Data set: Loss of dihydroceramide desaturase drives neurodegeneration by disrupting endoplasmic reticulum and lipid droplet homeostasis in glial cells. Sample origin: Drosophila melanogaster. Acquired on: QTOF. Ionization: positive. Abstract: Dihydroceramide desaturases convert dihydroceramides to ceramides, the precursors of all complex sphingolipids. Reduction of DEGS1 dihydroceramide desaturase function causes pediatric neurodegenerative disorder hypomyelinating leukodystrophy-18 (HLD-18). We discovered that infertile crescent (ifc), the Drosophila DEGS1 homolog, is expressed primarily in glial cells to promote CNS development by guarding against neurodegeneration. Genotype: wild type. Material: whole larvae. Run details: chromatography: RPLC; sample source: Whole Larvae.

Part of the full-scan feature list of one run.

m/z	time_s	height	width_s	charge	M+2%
1009.706	66	4.0e3	6	-	-
1200.374	66	3.9e3	4	-	-
1200.500	66	3.9e3	3	-	-
1006.979	66	3.8e3	5	-	-
1387.215	66	3.8e3	9	1	-
1159.058	66	3.7e3	5	-	-
1386.079	66	3.7e3	3	-	-
1030.161	66	3.4e3	7	-	-
1179.392	66	3.4e3	3	-	-
1158.305	66	3.0e3	3	2	-
1397.444	66	3.0e3	6	-	-
1371.706	66	2.9e3	6	-	-
1328.503	67	1.0e4	8	1	-
1382.221	67	8.8e3	8	3	-
1033.162	67	7.3e3	7	-	-
1530.323	67	6.4e3	6	2	-
1331.350	67	5.9e3	9	-	-
1264.462	67	5.8e3	9	-	-
1185.193	67	5.6e3	6	1	-
1158.556	67	5.6e3	11	-	-
1353.132	67	4.3e3	5	-	-
1353.557	67	4.1e3	5	-	-
1328.922	67	3.8e3	11	-	-
1530.163	67	3.6e3	2	3	-
1106.529	67	3.6e3	3	-	-
1352.988	67	3.5e3	3	-	-
1179.059	67	3.4e3	4	-	-
1053.213	67	3.3e3	3	-	-
1107.482	67	3.3e3	5	2	-
1136.737	67	3.2e3	3	-	-
1264.040	67	3.2e3	4	-	-
1531.328	67	3.1e3	2	-	-
1119.756	67	3.1e3	5	-	-
1236.309	67	3.1e3	4	-	-
1384.720	67	3.1e3	5	1	-
1299.679	67	3.0e3	3	-	-
1247.496	67	2.9e3	4	-	-
1163.057	67	2.7e3	4	-	-
1384.074	67	2.7e3	2	-	-
1183.191	67	1.0e4	7	-	-
1184.111	67	9.3e3	6	2	-
1182.474	67	7.3e3	7	1	-
1107.680	67	6.6e3	4	-	-
1009.981	67	6.3e3	8	-	-
1052.770	67	6.2e3	7	-	-
1185.619	67	5.9e3	6	1	57
1185.761	67	5.9e3	5	-	-
1530.990	67	5.8e3	6	-	-
1185.478	67	5.7e3	5	1	-
1184.743	67	5.7e3	6	-	-
1185.335	67	5.2e3	7	1	-
1114.296	67	4.9e3	6	-	-
1353.413	67	4.8e3	6	-	-
1326.028	67	4.6e3	6	-	-
1114.583	67	4.2e3	6	-	-
1114.445	67	4.0e3	7	-	-
1184.891	67	3.9e3	4	-	-
1030.273	67	3.7e3	5	-	-
1299.848	67	3.6e3	3	-	-
1247.078	67	3.4e3	6	-	-
1183.747	67	3.3e3	3	-	-
1186.821	67	3.2e3	4	-	-
1353.699	67	3.0e3	4	-	-
1512.789	67	3.0e3	2	-	-
1242.396	68	7.9e3	12	-	-
1328.673	68	7.1e3	6	2	-
1183.330	68	7.0e3	6	-	-
1185.049	68	5.7e3	6	1	-
1100.284	68	5.6e3	8	2	-
1114.158	68	5.3e3	5	-	-
1108.077	68	5.2e3	9	-	-
1035.164	68	5.2e3	7	-	-
1185.906	68	5.2e3	6	-	-
961.505	68	5.1e3	5	-	-
1379.218	68	5.1e3	9	3	-
296.258	68	5.0e3	21	-	-
1052.658	68	4.7e3	5	3	-
1182.330	68	4.4e3	6	-	-
1052.545	68	4.3e3	5	3	-
1100.657	68	4.2e3	13	2	-
1326.341	68	4.0e3	6	-	-
1096.430	68	3.6e3	5	-	-
1017.960	68	3.6e3	9	-	-
1101.025	68	3.6e3	8	-	-
1136.585	68	3.5e3	8	-	-
1208.629	68	3.3e3	3	3	-
1186.984	68	3.2e3	3	-	-
1114.728	68	3.1e3	3	-	-
1183.987	68	7.2e3	6	2	-
1099.004	68	7.0e3	6	-	-
1325.686	68	6.4e3	7	2	-
1257.750	68	6.0e3	14	-	-
1282.165	68	5.6e3	6	-	-
1095.857	68	5.5e3	6	-	-
1183.862	68	4.8e3	6	-	-
1096.287	68	4.6e3	5	-	-
1353.272	68	4.5e3	7	-	-
1386.881	68	4.5e3	6	-	-
1331.676	68	4.3e3	6	2	-
1175.565	68	4.3e3	5	2	-
1278.846	68	4.2e3	7	-	-
1382.055	68	4.2e3	8	3	-
1385.559	68	4.0e3	6	-	-
961.130	68	3.9e3	4	2	-
959.253	68	3.7e3	4	-	-
1387.045	68	3.7e3	3	-	-
1282.495	68	3.3e3	4	-	-
1107.058	68	3.3e3	5	-	-
1325.521	68	3.3e3	5	3	-
1245.190	68	3.1e3	4	-	-
1285.832	68	3.1e3	4	-	-
1285.659	68	3.0e3	5	-	-
1107.170	68	2.8e3	3	-	-
1181.307	68	2.7e3	3	-	-
1333.017	68	2.6e3	2	-	-
1098.861	69	8.3e3	6	-	-
1098.147	69	6.6e3	7	1	43
1096.001	69	6.5e3	6	-	-
1096.145	69	6.2e3	6	-	-
1329.033	69	5.4e3	6	-	-
1257.892	69	5.2e3	7	-	-
961.253	69	4.7e3	6	2	-
961.381	69	4.7e3	5	2	-
1100.542	69	4.6e3	13	-	-
959.126	69	4.2e3	5	-	-
1278.484	69	4.1e3	7	-	-
1053.102	69	3.9e3	6	-	-
1331.853	69	3.7e3	8	2	-
1106.828	69	3.5e3	4	-	-
1106.945	69	3.4e3	4	-	-
1385.392	69	3.3e3	4	2	-
1257.318	69	3.2e3	11	-	-
1187.096	69	2.5e3	5	-	-
1278.256	69	2.4e3	5	-	-
1098.289	69	1.0e4	6	1	-
1328.850	69	6.3e3	6	2	-
1241.995	69	5.2e3	5	-	-
1175.818	69	5.1e3	6	-	-
1100.416	69	4.5e3	9	1	-
1241.805	69	4.5e3	7	-	-
1100.901	69	4.4e3	7	-	-
1095.716	69	4.4e3	3	-	-
1098.003	69	4.4e3	6	-	-
1101.286	69	3.7e3	6	-	-
1012.814	69	3.4e3	5	-	-
1467.039	69	3.4e3	12	-	-
1269.561	69	3.3e3	4	-	-
1280.836	69	2.9e3	4	3	-
1187.786	69	2.9e3	5	-	-
1214.575	70	9.1e3	6	1	-
1219.170	70	8.0e3	5	-	-
1521.230	70	6.5e3	7	2	-
1209.978	70	6.3e3	7	-	-
1219.772	70	6.1e3	6	-	-
1281.003	70	5.0e3	6	3	-
1218.969	70	4.9e3	5	1	-
1223.967	70	4.3e3	6	-	-
1214.378	70	4.2e3	7	-	-
1065.381	70	3.8e3	6	3	-
1520.978	70	3.7e3	7	2	-
959.000	70	3.7e3	3	-	-
1065.881	70	3.3e3	7	-	-
1527.962	70	3.3e3	5	2	-
1012.649	70	3.3e3	3	-	-
1274.944	70	3.2e3	4	-	-
1224.167	70	3.1e3	5	-	-
1279.048	70	3.0e3	6	-	-
1213.783	70	3.0e3	5	-	-
1187.449	70	2.9e3	2	-	-
1278.732	70	2.8e3	4	-	-
1588.962	70	2.8e3	4	-	-
924.791	70	2.4e3	4	-	-
1284.172	70	2.3e3	3	-	-
1279.340	70	2.3e3	4	-	-
1512.717	70	9.9e3	8	2	-
1219.571	70	9.1e3	6	-	-
1264.960	70	8.6e3	7	1	-
1265.164	70	6.9e3	7	1	-
1516.723	70	6.4e3	8	2	-
1584.703	70	5.7e3	6	2	-
1268.365	70	5.3e3	6	1	67
1580.447	70	5.3e3	6	2	-
1223.767	70	4.9e3	6	-	-
1181.065	70	3.9e3	6	-	-
1278.332	70	3.7e3	5	3	-
1241.597	70	3.7e3	7	-	-
1278.939	70	3.5e3	4	-	-
1267.760	70	3.3e3	6	-	-
1218.773	70	3.2e3	6	-	-
1527.717	70	3.1e3	4	2	-
1282.656	70	3.1e3	6	-	-
1576.691	70	2.7e3	5	-	-
201.103	70	2.6e3	5	-	-
1273.350	70	2.4e3	3	-	-
1264.572	71	8.0e3	6	1	-
1008.814	71	7.0e3	6	3	-
1258.037	71	5.8e3	13	-	-
1261.754	71	4.7e3	6	-	-
1008.649	71	4.4e3	5	3	-
1584.453	71	4.3e3	5	2	-
1268.763	71	4.3e3	5	1	-
1274.344	71	3.8e3	5	-	-
280.264	71	3.6e3	19	-	-
1274.543	71	3.6e3	6	-	-
1223.569	71	3.6e3	6	-	-
1274.743	71	3.4e3	6	2	-
1580.196	71	3.3e3	5	2	-
1589.211	71	3.2e3	2	-	-
1270.550	71	3.2e3	4	-	-
1279.143	71	3.2e3	4	-	-
1012.485	71	3.1e3	2	-	-
1214.183	71	3.0e3	6	-	-
1260.038	71	2.9e3	7	-	-
1273.554	71	2.6e3	2	-	-
1034.828	71	2.5e3	5	-	-
983.488	71	2.5e3	6	-	-
1589.707	71	2.4e3	3	-	-
1576.942	71	2.4e3	2	-	-
1219.369	71	8.9e3	6	-	-
1257.455	71	6.6e3	13	-	-
1261.353	71	6.5e3	5	-	-
1268.166	71	6.2e3	6	1	64
1512.466	71	5.7e3	8	2	-
1261.167	71	5.2e3	8	-	-
1065.549	71	5.2e3	7	-	-
1264.349	71	5.1e3	5	1	-
1267.965	71	4.8e3	6	1	83
1261.558	71	4.8e3	5	-	-
1260.937	71	4.5e3	3	1	-
1566.936	71	4.4e3	6	2	-
1328.778	71	2.9e3	7	-	-
1223.364	71	2.8e3	4	-	-
1274.148	71	2.8e3	4	-	-
1252.435	72	7.5e3	6	1	-
1268.568	72	4.3e3	6	-	-
1047.204	72	4.1e3	5	3	-
1261.620	72	3.8e3	4	-	-
1256.238	72	3.3e3	6	-	-
1256.638	72	3.2e3	5	-	-
1576.440	72	3.2e3	4	-	-
1256.438	72	3.0e3	7	-	-
1275.451	72	2.6e3	5	-	-
1576.287	72	2.3e3	2	2	-
1257.615	72	7.6e3	13	-	-
1257.035	72	4.9e3	6	-	-
1062.714	72	4.2e3	5	-	-
1261.827	72	4.1e3	5	-	-
1062.542	72	4.0e3	5	3	-
1063.044	72	3.8e3	6	-	-
1275.047	72	3.7e3	6	-	-
1252.235	72	2.9e3	4	-	-
1018.595	72	2.6e3	3	-	-
1575.793	72	2.5e3	4	1	-
1571.442	72	2.2e3	2	-	-
1043.865	73	8.4e3	5	3	-
1257.233	73	6.2e3	5	-	-
1258.182	73	3.6e3	13	-	-
1274.849	73	3.1e3	6	-	-
1043.701	73	2.9e3	3	-	-
1566.688	73	2.6e3	3	2	-
1046.702	73	2.5e3	3	3	-
1045.036	73	3.1e3	6	-	-
105.954	73	2.7e3	4	-	-
1074.824	73	2.1e3	3	3	-
1571.288	73	2.1e3	3	-	-
1255.838	73	2.0e3	2	-	-
1117.760	73	2.0e3	4	-	-
1256.836	74	4.3e3	5	-	-
1046.869	74	3.7e3	5	-	-
980.236	74	3.2e3	6	2	-
1180.069	74	2.2e3	4	2	-
979.982	74	3.8e3	7	2	-
1327.780	74	3.0e3	6	-	-
1256.041	74	2.6e3	8	-	-
1103.538	74	2.3e3	4	-	-
1054.371	74	1.9e3	3	-	-
912.420	75	7.6e3	6	2	-
1164.809	75	2.8e3	4	-	-
1083.988	75	2.5e3	5	-	-
1164.933	75	2.3e3	5	-	-
866.442	75	1.7e3	2	-	-
630.368	75	5.2e3	5	3	-
1083.582	75	3.6e3	5	-	-
1083.789	75	3.4e3	5	-	-
1262.522	75	3.3e3	4	2	-
1029.945	75	2.8e3	5	-	-
1274.009	75	2.3e3	2	-	-
1179.568	75	2.2e3	5	1	-
724.375	75	2.1e3	5	-	-
1331.062	75	2.0e3	2	-	-
1165.559	75	2.0e3	2	-	-
1354.981	75	1.8e3	3	-	-
798.868	75	1.7e3	4	-	-
725.042	75	1.6e3	2	-	-
630.064	76	7.3e3	2	-	-
784.053	76	7.2e3	3	-	-
1257.892	76	5.0e3	4	-	-
608.615	76	4.8e3	5	3	-
1272.540	76	3.3e3	4	-	-
1354.228	76	2.8e3	4	-	-
849.939	76	2.7e3	4	2	-
1354.480	76	2.6e3	4	-	-
842.411	76	2.4e3	3	-	-
1084.187	76	2.2e3	4	-	-
788.430	76	2.1e3	3	-	-
1083.383	76	1.9e3	3	-	-
1029.830	76	1.8e3	3	-	-
1280.048	76	1.7e3	2	-	-
1054.564	76	1.6e3	2	-	-
186.076	76	9.3e3	3	-	-
138.055	76	6.9e3	3	-	-
1271.032	76	6.1e3	4	2	-
144.066	76	5.9e3	3	-	-
405.010	76	5.4e3	3	-	-
1272.035	76	5.2e3	4	-	-
1467.208	76	3.8e3	12	-	-
746.096	76	3.4e3	4	-	-
126.055	76	2.7e3	2	-	-
741.420	76	2.5e3	4	-	-
868.924	76	2.5e3	4	2	-
1261.179	76	2.3e3	2	-	-
810.131	76	2.1e3	3	-	-
782.420	76	1.8e3	3	-	-
647.870	76	1.5e3	2	-	-
744.082	77	3.9e3	4	-	-
840.080	77	3.8e3	2	-	-
1271.193	77	3.5e3	2	3	-
878.471	77	2.7e3	3	-	-
931.885	77	2.6e3	4	-	-
170.118	77	2.4e3	4	-	-
630.825	77	2.4e3	3	2	-
528.310	77	2.3e3	3	-	-
613.323	77	2.2e3	4	-	-
252.073	77	2.1e3	2	-	-
422.036	77	2.1e3	2	-	-
701.862	77	1.9e3	3	-	-
584.088	77	1.7e3	2	-	-
1290.661	77	1.5e3	2	-	-
786.163	77	6.6e3	4	1	-
768.536	77	6.1e3	3	1	-
647.328	77	3.6e3	3	-	-
688.155	77	3.2e3	3	-	-
645.844	77	2.4e3	4	-	-
573.300	77	2.1e3	2	-	-
1467.543	77	2.1e3	4	-	-
658.366	77	2.0e3	3	-	-
1354.728	77	2.0e3	4	-	-
287.244	77	1.6e3	4	-	-
438.012	78	5.6e3	3	-	-
188.116	78	4.2e3	3	-	-
613.159	78	3.9e3	4	-	-
235.653	78	3.7e3	3	-	-
457.274	78	2.8e3	3	-	-
1466.874	78	2.6e3	4	2	-
1030.162	78	2.2e3	4	-	-
388.254	78	2.1e3	3	-	-
302.196	78	1.9e3	3	-	-
988.477	78	1.7e3	2	-	-
644.333	78	1.4e3	2	-	-
596.114	78	5.8e3	2	-	-
350.229	78	5.5e3	5	-	-
925.156	78	5.0e3	3	1	-
642.391	78	4.5e3	3	1	-
355.234	78	4.1e3	3	-	-
470.297	78	3.4e3	4	-	-
1195.067	78	3.1e3	2	-	-
660.325	78	2.9e3	3	-	-
321.701	78	2.8e3	2	-	-
617.375	78	2.7e3	3	-	-
889.901	78	2.6e3	2	2	-
689.077	78	2.5e3	2	-	-
416.257	78	2.1e3	3	-	-
665.309	78	1.9e3	4	-	-
487.282	78	1.8e3	2	-	-
545.298	78	1.7e3	2	-	-
639.345	78	1.7e3	2	-	-
572.315	78	1.4e3	3	-	-
203.010	79	9.4e3	2	-	-
118.065	79	9.4e3	3	-	-
1124.026	79	9.2e3	3	2	-
276.120	79	9.0e3	2	-	-
364.065	79	8.8e3	3	-	-
277.141	79	8.4e3	3	-	-
91.054	79	7.8e3	3	-	-
260.053	79	6.9e3	2	-	-
137.047	79	6.7e3	2	-	-
784.127	79	5.3e3	2	-	-
928.268	79	5.0e3	2	-	-
119.036	79	4.8e3	2	-	-
112.051	79	4.4e3	3	-	-
278.086	79	4.4e3	2	-	-
424.195	79	4.3e3	2	-	-
609.106	79	4.1e3	2	-	-
1254.550	79	3.9e3	2	-	-
1132.541	79	3.9e3	3	2	-
428.213	79	3.8e3	3	-	-
198.032	79	3.7e3	3	-	-
137.062	79	3.7e3	2	-	-
610.096	79	3.6e3	4	-	-
117.058	79	3.5e3	2	-	-
